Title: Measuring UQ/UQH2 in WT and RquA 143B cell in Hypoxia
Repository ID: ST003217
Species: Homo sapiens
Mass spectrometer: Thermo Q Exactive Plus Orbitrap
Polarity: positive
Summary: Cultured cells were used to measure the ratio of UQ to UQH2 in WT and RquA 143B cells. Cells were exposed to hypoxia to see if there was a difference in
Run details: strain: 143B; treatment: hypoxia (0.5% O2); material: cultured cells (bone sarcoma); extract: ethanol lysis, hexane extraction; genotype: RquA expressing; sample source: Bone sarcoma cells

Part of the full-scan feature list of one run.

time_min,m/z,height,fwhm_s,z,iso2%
0.65,765.592,5.0e4,1,-,-
0.65,747.888,3.7e4,4,-,-
0.65,864.657,1.7e5,7,-,-
0.65,848.672,1.0e5,6,-,-
0.65,746.325,7.7e4,2,-,-
0.65,604.539,5.7e4,7,-,-
0.65,702.539,3.9e4,3,-,-
0.65,761.877,9.3e4,10,-,-
0.65,786.902,6.9e4,1,-,-
0.65,761.820,6.7e4,6,-,-
0.65,829.690,6.4e4,8,-,-
0.65,843.700,5.1e4,2,-,-
0.65,890.516,3.8e4,1,-,-
0.65,781.052,7.0e4,10,-,-
0.65,905.589,6.1e4,3,-,-
0.66,789.052,6.0e4,5,-,-
0.66,868.673,5.7e4,8,-,-
0.66,775.047,4.4e4,4,-,-
0.66,830.563,8.6e4,13,-,-
0.66,760.813,1.1e5,3,-,-
0.66,803.058,3.7e4,1,-,-
0.66,863.661,3.6e4,3,-,-
0.66,842.675,9.8e4,3,-,-
0.66,761.213,5.5e4,1,-,-
0.67,850.666,1.4e5,7,-,-
0.67,767.056,3.9e4,2,-,-
0.67,865.655,9.6e4,7,-,-
0.67,785.077,4.1e4,5,-,-
0.67,854.698,3.7e4,0,-,-
0.67,806.069,3.6e4,2,-,-
0.67,662.516,4.4e4,8,-,-
0.67,804.047,3.4e4,1,2,-
0.67,804.676,4.3e4,5,-,-
0.67,846.523,6.5e4,5,-,-
0.67,717.568,6.1e4,3,-,-
0.67,708.558,4.5e4,7,-,-
0.68,663.456,5.2e4,1,-,-
0.68,852.681,1.4e5,8,-,-
0.68,888.546,7.4e4,5,-,-
0.68,801.055,6.4e4,7,-,-
